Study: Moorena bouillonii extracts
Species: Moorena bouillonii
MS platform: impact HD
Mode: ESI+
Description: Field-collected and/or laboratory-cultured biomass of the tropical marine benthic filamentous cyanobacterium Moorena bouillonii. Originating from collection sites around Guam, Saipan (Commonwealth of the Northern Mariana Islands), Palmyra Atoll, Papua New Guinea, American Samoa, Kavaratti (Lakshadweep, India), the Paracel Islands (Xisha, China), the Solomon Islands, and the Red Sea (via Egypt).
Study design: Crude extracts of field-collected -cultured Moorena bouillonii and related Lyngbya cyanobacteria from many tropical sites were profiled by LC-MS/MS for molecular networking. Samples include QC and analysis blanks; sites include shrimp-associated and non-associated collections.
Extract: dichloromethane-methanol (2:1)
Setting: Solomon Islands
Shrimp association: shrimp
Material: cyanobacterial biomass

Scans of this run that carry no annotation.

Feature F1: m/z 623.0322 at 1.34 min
125.9655:4 269.9243:4 287.9365:5 289.9323:6 290.9164:4 291.9284:4 329.9507:4 331.9443:11 333.9412:4 351.9510:9 353.9474:5 373.9553:4 393.9634:21 395.9610:5 413.9706:14 415.9662:14 455.9828:19 457.9796:6 475.9903:21 477.9854:35 540.0038:96 541.0064:11 558.0151:30 559.0197:4 623.0316:100

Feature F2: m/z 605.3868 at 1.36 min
602.2995:10 602.3861:1 603.2969:4 603.3913:1 605.3861:100

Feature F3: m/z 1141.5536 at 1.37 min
252.1192:3 295.1662:2 321.1838:3 349.1794:7 446.2331:3 571.2642:2 597.2794:2 663.3283:2 664.3270:2 668.3138:2 696.3177:3 697.3196:2 765.3765:8 766.3693:4 793.3683:11 794.3712:4 920.4630:2 947.4482:2 1016.5034:3 1017.5055:4 1044.5005:6 1045.5018:3 1070.5228:2 1113.5590:31 1114.5629:20 1115.5618:8 1116.5609:2 1141.5536:100

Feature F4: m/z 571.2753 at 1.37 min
70.0307:8 126.0278:5 155.0599:7 167.0945:6 172.0919:22 181.0772:6 182.0604:7 224.1238:11 252.1197:17 295.1609:7 317.1186:14 321.1821:100 322.1880:11 334.6594:5 349.1782:66 350.1792:11 383.1839:8 383.6829:10 395.1665:7 418.2412:32 419.2433:10 446.2366:10 447.2317:4 497.2157:19 514.2442:11 515.2954:8 543.2840:8 557.7831:4

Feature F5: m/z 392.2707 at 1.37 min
149.0011:26 248.1836:4 290.2327:100 291.2361:10 392.2720:17

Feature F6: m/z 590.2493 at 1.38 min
70.0319:6 212.0650:4 268.0958:7 321.1831:3 325.1581:4 393.1571:4 402.1572:15 402.6573:9 437.6784:3 451.1892:3 453.2473:3 479.2070:3 481.2389:3 513.7097:4 527.7090:3 528.2186:5 532.7140:5 533.2095:3 533.7030:4 567.2409:6 568.2530:6 568.7585:3 569.7646:3 576.2519:50 576.7521:45 577.2525:19 577.7628:4 590.2498:100

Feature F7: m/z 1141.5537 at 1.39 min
96.0503:2 252.1226:3 295.1664:4 321.1835:5 349.1792:7 350.1836:2 418.2402:3 597.2812:3 663.3284:3 668.3207:4 696.3127:4 697.3149:2 765.3757:11 766.3737:5 793.3669:11 794.3717:5 890.4201:4 891.4258:2 947.4404:2 1016.5081:4 1017.5038:2 1044.5001:6 1045.5040:4 1113.5573:34 1114.5604:22 1115.5632:7 1116.5612:2 1141.5527:100

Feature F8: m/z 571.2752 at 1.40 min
70.0309:13 172.0920:21 181.0808:6 195.0926:3 212.1207:4 224.1229:11 252.1201:9 295.1641:4 317.1168:11 318.1250:3 321.1813:100 322.1844:15 334.6527:8 349.1794:60 350.1819:14 383.1820:12 383.6845:5 395.1638:9 412.1921:4 418.2397:41 419.2408:10 446.2348:15 497.2166:9 498.2174:3 514.2376:8 515.2419:3 515.2939:7 543.2940:6

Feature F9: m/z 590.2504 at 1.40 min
70.0316:2 212.0688:3 268.0969:4 309.2043:2 323.1483:2 393.1630:2 402.1561:14 402.6603:5 403.1592:3 450.6901:2 453.2491:4 485.1745:2 485.6797:5 513.7147:2 527.7250:2 528.2266:4 528.7231:2 533.2252:2 533.7107:4 566.3470:2 567.2438:7 568.2599:4 576.2525:45 576.7540:35 577.2548:9 577.7498:2 588.3589:2 590.2500:100

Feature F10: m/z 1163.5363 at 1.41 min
514.2519:1 576.2481:1 590.2484:8 590.7537:6 591.2582:2 591.7692:1 1135.5264:1 1136.5338:2 1142.5643:3 1143.5834:2 1163.5360:100

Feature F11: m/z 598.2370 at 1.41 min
101.0299:8 295.1895:8 307.1253:12 321.1834:22 325.1382:14 349.1808:9 409.1528:12 410.1436:57 411.1455:9 454.2530:9 455.2592:8 483.2675:9 535.7048:7 536.2178:11 538.2591:14 553.2756:15 567.3411:8 568.3484:19 583.2403:15 583.7413:7 584.2374:100 584.7401:86 585.2443:23 585.7510:9 586.2451:11 595.3387:10 596.3496:17 598.2380:38

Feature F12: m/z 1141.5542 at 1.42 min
252.1213:3 295.1648:3 321.1827:3 349.1798:7 418.2407:2 446.2349:2 571.2670:2 597.2820:3 600.3096:2 663.3177:3 668.3199:3 669.3287:2 696.3185:4 765.3774:10 766.3755:4 793.3732:11 794.3722:4 890.4169:3 947.4480:2 1016.5040:5 1017.5037:2 1044.4987:5 1045.5070:3 1113.5568:39 1114.5587:21 1115.5629:9 1116.5656:2 1141.5544:100

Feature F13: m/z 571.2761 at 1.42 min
70.0316:17 155.0586:6 172.0910:26 173.0949:4 181.0770:7 215.0685:5 224.1246:10 252.1203:19 295.1621:5 317.1184:16 318.1202:4 321.1812:100 322.1836:15 334.6522:7 349.1786:76 350.1810:17 383.1830:12 383.6825:6 395.1632:10 418.2409:39 419.2421:12 446.2340:12 497.2147:13 498.2185:8 514.2422:13 515.2437:4 515.2913:6 543.2894:5

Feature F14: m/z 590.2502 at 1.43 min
70.0291:2 268.0942:3 321.1841:2 325.1435:3 381.1821:2 402.1594:14 402.6643:3 451.1808:2 453.2539:3 454.2482:2 485.1848:5 513.7045:2 527.7198:6 532.7094:5 533.2197:3 533.7067:3 566.3269:4 567.2471:3 567.7505:9 568.2498:3 568.7498:2 576.2510:54 576.7546:42 577.2570:9 588.3571:3 590.2486:100

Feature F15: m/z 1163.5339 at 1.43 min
487.2857:1 590.2463:8 590.7533:4 591.2488:3 1135.5248:2 1142.5582:4 1143.5771:2 1163.5355:100

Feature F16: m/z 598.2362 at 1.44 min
101.0297:9 135.0548:6 268.0995:7 269.1005:10 307.1286:11 321.1819:6 325.1360:29 349.1828:8 367.0903:6 410.1446:62 411.1508:6 454.2505:7 455.2597:10 535.7128:11 536.2025:12 537.2144:12 538.2548:11 539.2547:6 553.2787:9 568.3488:8 583.2416:7 584.2376:100 584.7399:50 585.2393:31 585.7392:10 595.3242:6 596.3431:14 598.2346:23

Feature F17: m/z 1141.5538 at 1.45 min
252.1208:3 295.1650:5 321.1805:5 349.1781:7 446.2345:3 597.2773:2 600.3151:2 625.2778:2 663.3262:3 668.3238:6 696.3151:4 765.3744:11 766.3779:6 793.3741:11 794.3748:6 890.4237:3 891.4305:2 919.4578:2 947.4493:3 1016.5111:4 1017.5121:2 1044.5038:6 1045.4996:4 1046.5109:2 1113.5598:33 1114.5592:20 1115.5594:8 1141.5549:100

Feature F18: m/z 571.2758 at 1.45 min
70.0309:14 172.0916:28 173.0939:4 182.0609:8 215.0630:5 224.1218:6 252.1206:18 295.1624:6 317.1175:16 321.1830:100 322.1861:21 334.6546:7 335.1543:6 349.1784:64 350.1823:12 351.1876:4 383.1845:21 395.1661:10 396.1776:5 418.2396:47 419.2432:12 446.2347:13 447.2337:5 497.2140:12 498.2154:5 514.2399:13 515.2844:4 543.2958:5

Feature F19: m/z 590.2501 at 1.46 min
226.0885:4 268.0974:11 286.1087:4 322.1454:8 325.1327:4 382.1786:4 393.1614:4 399.1984:4 402.1553:9 402.6574:7 453.2483:11 469.2110:4 485.1754:8 485.6784:5 513.7074:4 527.7225:7 532.7132:4 566.3337:6 567.2471:7 567.7526:8 568.2627:7 569.2560:4 576.2514:66 576.7521:46 577.2540:24 577.7567:7 588.3556:11 590.2516:100

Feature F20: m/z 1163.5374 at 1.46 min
590.2478:7 590.7528:3 591.7416:1 616.3030:2 1114.5790:1 1135.5571:2 1142.5520:3 1143.5420:2 1163.5366:100

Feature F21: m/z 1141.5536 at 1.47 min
96.0517:2 252.1192:5 295.1640:4 321.1834:3 349.1799:8 418.2393:2 571.2698:2 597.2827:2 663.3293:3 668.3196:3 696.3134:4 765.3770:11 766.3768:3 793.3735:11 794.3742:5 890.4205:3 919.4539:2 920.4500:2 947.4460:2 1016.5026:3 1017.5095:4 1044.5045:5 1045.5018:3 1070.5150:2 1113.5569:38 1114.5573:18 1115.5659:8 1141.5551:100

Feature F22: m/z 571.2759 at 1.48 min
70.0309:11 172.0918:27 181.0768:6 182.0611:9 195.0943:5 224.1222:18 252.1182:15 253.1247:5 295.1644:8 317.1196:18 321.1828:100 322.1856:17 334.6566:7 349.1783:66 350.1795:12 383.1808:16 383.6791:7 395.1641:7 411.2637:6 418.2402:50 423.2316:5 446.2380:9 447.2397:6 451.2280:5 497.2186:14 498.2218:6 514.2407:10 515.2974:7

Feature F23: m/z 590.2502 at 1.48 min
70.0300:5 168.1165:6 226.0859:12 251.0741:4 268.0988:35 286.1065:8 309.2085:10 322.1454:10 381.1849:6 382.1736:8 399.1998:7 402.1547:21 402.6533:6 453.2480:46 481.2447:17 485.1791:5 485.6830:7 532.7143:7 566.3340:34 567.7531:8 568.7596:5 576.2542:62 576.7551:42 577.2559:24 577.7556:5 578.2501:5 588.3650:5 590.2491:100

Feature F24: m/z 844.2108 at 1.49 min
244.1250:3 272.1120:5 311.2169:4 357.1743:38 358.1763:6 405.1413:13 406.1439:3 438.3250:7 484.2743:10 590.2542:3 609.2223:4 764.2538:6 765.2506:5 808.2358:100 809.2370:47 810.2347:42 811.2332:20 812.2361:4 844.2121:85

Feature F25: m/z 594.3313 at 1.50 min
86.0654:13 97.0364:15 98.0655:12 183.0388:24 209.0563:25 210.1302:14 211.1159:11 225.0502:11 226.0837:99 227.0878:19 251.0741:15 268.0993:100 280.1354:14 282.1160:17 286.1077:11 309.2075:35 322.1496:28 339.1719:10 382.1752:11 399.1981:16 410.1436:14 453.2507:96 454.2545:18 481.2431:22 566.3339:47 567.3395:14 591.2523:12 594.3290:33

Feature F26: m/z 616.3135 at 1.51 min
204.9532:3 216.0863:14 217.0863:4 244.1184:4 245.9213:2 289.9362:3 331.9492:4 351.9540:3 352.9304:2 353.9494:3 373.1632:2 393.9654:7 395.9570:2 411.9730:2 413.9706:5 415.9682:3 455.9823:6 475.9886:7 477.9886:12 493.9987:2 530.2370:13 531.2414:2 540.0032:28 544.2559:4 558.0165:9 613.2710:4 614.2830:3 616.3143:100

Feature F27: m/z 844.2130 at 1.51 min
116.0453:4 156.0790:4 213.1420:4 272.1198:6 311.2231:10 312.2290:3 357.1729:76 358.1720:14 359.1807:4 405.1416:23 406.1444:3 438.3259:23 439.3277:9 484.2735:15 532.2463:6 581.0761:10 764.2416:4 808.1404:4 808.2341:100 809.2380:51 810.2328:46 811.2374:15 812.2341:8 844.2111:94

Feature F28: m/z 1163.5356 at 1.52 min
616.3168:6 1142.5510:4 1163.5365:100

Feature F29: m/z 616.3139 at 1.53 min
216.0856:7 269.9222:1 287.9360:2 289.9311:2 290.9158:2 291.9259:1 331.9436:3 351.9510:3 353.9468:2 393.9629:6 395.9613:2 411.9725:1 413.9725:4 415.9612:3 455.9861:5 457.9818:2 475.9908:4 477.9833:8 530.2399:5 531.2462:2 540.0037:22 544.2552:11 545.2586:3 558.0137:8 569.2725:1 613.2648:4 614.2687:3 616.3146:100

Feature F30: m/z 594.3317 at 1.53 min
86.0654:12 111.0527:24 183.0409:11 196.1146:15 209.0568:22 211.1177:12 226.0847:100 227.0885:12 268.0967:27 280.1367:15 282.1154:80 283.1138:12 286.1100:6 295.1891:16 309.2045:10 313.1980:8 322.1488:8 336.1653:20 339.1745:19 382.1740:16 395.2036:14 453.2484:96 454.2522:19 455.2509:6 481.2440:29 566.3342:31 567.3376:10 594.3315:20

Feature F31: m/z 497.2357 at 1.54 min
212.0353:100 213.0373:7 214.0355:4 308.1648:33 309.1689:5 310.1656:8 324.1591:21 325.1600:4 345.2135:4 346.2271:23 381.1979:5 497.2343:68

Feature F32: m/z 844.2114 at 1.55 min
116.0462:4 156.0784:4 182.1016:4 213.1429:5 243.1603:5 272.1181:6 292.0881:4 311.2211:8 357.1714:45 358.1722:12 405.1402:19 438.3275:15 439.3324:5 484.2807:7 581.0851:6 595.0965:3 616.3125:4 764.2520:4 790.2251:3 808.2327:100 809.2372:40 810.2350:42 811.2362:15 844.2123:68

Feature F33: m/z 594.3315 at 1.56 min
86.0656:11 111.0524:23 183.0390:12 196.1149:14 209.0566:24 211.1158:17 226.0847:91 227.0874:12 265.0883:9 268.0988:12 280.1357:15 282.1154:100 283.1175:12 295.1889:22 313.2013:7 336.1647:18 337.1671:6 339.1763:22 382.1725:13 395.2044:12 413.2132:8 453.2487:83 454.2520:20 481.2446:21 482.2472:7 566.3356:34 567.3372:12 594.3295:32

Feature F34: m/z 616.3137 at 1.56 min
216.0850:1 217.0869:1 331.9451:1 351.9550:1 393.9606:2 413.9719:1 415.9652:1 417.1520:1 435.1997:1 455.9797:1 475.9876:2 477.9848:2 489.2117:1 530.2410:2 540.0044:7 544.2540:15 545.2554:5 546.2524:1 558.0149:2 569.2731:1 613.2607:1 614.2663:1 616.3131:100

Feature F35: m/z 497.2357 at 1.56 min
122.0325:4 123.0016:3 212.0358:100 213.0374:6 272.1855:3 308.1637:31 309.1642:5 310.1617:8 324.1620:18 325.1619:5 326.1600:7 345.2216:3 346.2278:15 347.2292:5 381.1985:4 407.2104:3 497.2361:55

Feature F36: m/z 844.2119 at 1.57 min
121.0370:4 182.0061:4 182.1001:4 244.1156:4 272.1200:5 311.2179:6 357.1742:34 358.1732:14 405.1404:15 406.1465:8 438.3262:20 439.3278:6 484.2766:14 484.3219:4 485.2781:5 581.0820:8 622.0338:5 644.0042:6 764.2493:5 766.2737:4 807.2201:4 808.2331:100 809.2358:45 810.2303:45 811.2344:14 844.2117:64

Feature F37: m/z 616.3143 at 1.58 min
247.9192:1 289.9298:1 331.9398:1 333.9375:1 351.9528:1 393.9658:2 413.9713:1 415.9625:1 416.1719:1 417.1520:2 418.1582:1 435.1987:1 455.9834:2 475.9912:2 477.9884:2 489.2097:1 530.2352:1 540.0037:7 544.2551:15 545.2565:7 546.2513:1 558.0143:3 560.2537:1 588.3212:1 613.2657:1 616.3139:100

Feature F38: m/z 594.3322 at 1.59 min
86.0656:11 111.0527:25 183.0380:7 196.1136:8 209.0562:20 211.1158:9 226.0849:83 227.0868:13 265.0856:7 268.0975:8 280.1358:13 282.1145:100 283.1161:15 295.1915:22 300.1252:6 313.1991:7 336.1642:27 339.1757:20 382.1724:15 395.2051:9 453.2487:81 454.2505:20 455.2501:6 481.2433:19 482.2446:6 566.3336:27 567.3383:11 594.3301:26

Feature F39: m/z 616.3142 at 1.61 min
269.9233:1 289.9340:1 291.9265:1 313.1663:1 331.1736:1 331.9441:2 351.9519:1 353.9473:1 393.9651:3 413.9745:1 415.9671:1 417.1523:2 445.2187:1 455.9844:3 475.9930:2 477.9850:5 488.2278:1 530.2381:2 540.0051:10 544.2550:16 545.2568:4 546.2560:1 558.0138:3 560.2574:1 569.2787:1 613.2665:3 614.2717:2 616.3137:100

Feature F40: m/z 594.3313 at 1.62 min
86.0647:15 111.0528:21 183.0397:10 209.0571:28 211.1158:16 226.0850:88 227.0874:12 239.0702:8 265.0868:10 280.1356:16 282.1158:100 283.1195:15 295.1897:23 309.1968:13 325.1605:21 336.1662:29 337.1671:8 339.1759:20 341.1335:12 343.1697:38 382.1717:22 395.2054:19 453.2490:83 454.2532:20 481.2432:19 566.3347:31 567.3395:8 594.3302:29

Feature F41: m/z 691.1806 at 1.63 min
86.0645:11 121.0743:9 180.0280:8 182.0083:10 193.0247:11 198.0403:100 199.0425:9 200.0189:25 211.0360:87 212.0402:10 213.0337:4 215.0676:92 216.0706:12 221.0222:6 238.0496:6 239.0338:36 240.0354:6 417.1555:5 435.1120:16 436.1104:5 449.1031:9 451.0974:4 453.1227:28 454.1300:6 455.1264:7 477.0961:7 479.0947:5 691.1780:15

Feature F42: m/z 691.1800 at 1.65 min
86.0652:12 121.0742:4 180.0292:9 182.0072:6 193.0244:15 198.0401:94 199.0433:20 200.0195:30 211.0361:74 212.0399:9 213.0331:4 215.0678:100 216.0714:13 221.0203:5 238.0492:5 239.0336:34 240.0345:5 417.1563:8 435.1081:16 436.1143:5 449.1024:6 453.1282:27 454.1292:8 455.1276:5 477.0976:4 479.0968:5 655.2039:5 691.1818:19

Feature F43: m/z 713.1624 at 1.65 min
575.1586:5 633.1977:21 634.1989:9 635.1910:12 677.1851:100 678.1869:36 679.1830:40 680.1864:13 713.1628:38

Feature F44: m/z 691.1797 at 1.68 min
86.0661:11 121.0747:5 129.9699:8 157.0563:7 180.0266:6 193.0241:12 198.0408:100 199.0433:10 200.0200:22 211.0368:73 212.0373:8 213.0350:5 215.0678:78 216.0712:15 217.0630:7 238.0482:5 239.0327:38 240.0383:6 417.1580:7 435.1099:12 436.1111:5 449.1022:8 453.1266:29 454.1228:7 455.1268:11 477.0972:5 655.2079:5 691.1827:18

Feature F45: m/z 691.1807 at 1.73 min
86.0645:14 121.0752:7 180.0291:9 182.0060:10 193.0240:14 198.0403:100 199.0451:12 200.0195:31 211.0360:79 212.0374:6 215.0679:96 216.0705:11 221.0262:6 238.0519:6 239.0341:52 240.0340:5 417.1559:11 435.1086:18 436.1096:7 441.1144:6 449.1000:7 451.1026:11 453.1253:27 454.1336:6 455.1287:8 477.0959:8 655.2003:6 691.1812:14

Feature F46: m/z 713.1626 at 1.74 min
431.1104:4 513.2989:4 575.1531:10 576.1490:3 633.1926:24 634.2029:8 635.1920:8 637.3351:3 653.2617:3 677.1835:100 678.1911:38 679.1849:49 680.1852:17 681.1968:5 713.1608:33

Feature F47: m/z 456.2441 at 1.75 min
139.0128:14 171.0416:5 272.1869:4 290.1986:2 308.1646:78 309.1657:15 310.1617:25 311.1707:4 454.2308:3 456.2440:100

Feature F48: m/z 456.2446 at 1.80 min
139.0119:19 171.0420:4 272.1855:6 308.1645:88 309.1677:16 310.1621:27 456.2439:100

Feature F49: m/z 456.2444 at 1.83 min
139.0117:18 171.0421:5 272.1845:5 308.1643:85 309.1674:14 310.1624:27 456.2443:100

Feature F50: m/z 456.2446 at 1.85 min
139.0125:20 171.0420:6 272.1853:7 308.1642:89 309.1679:18 310.1612:26 456.2440:100

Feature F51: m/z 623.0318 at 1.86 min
289.9318:7 290.9152:4 331.9448:11 351.9510:7 373.9568:4 393.9641:20 413.9714:11 415.9672:12 455.9839:18 457.9784:6 475.9897:18 477.9861:33 478.9849:4 540.0045:87 541.0074:9 558.0154:30 623.0319:100
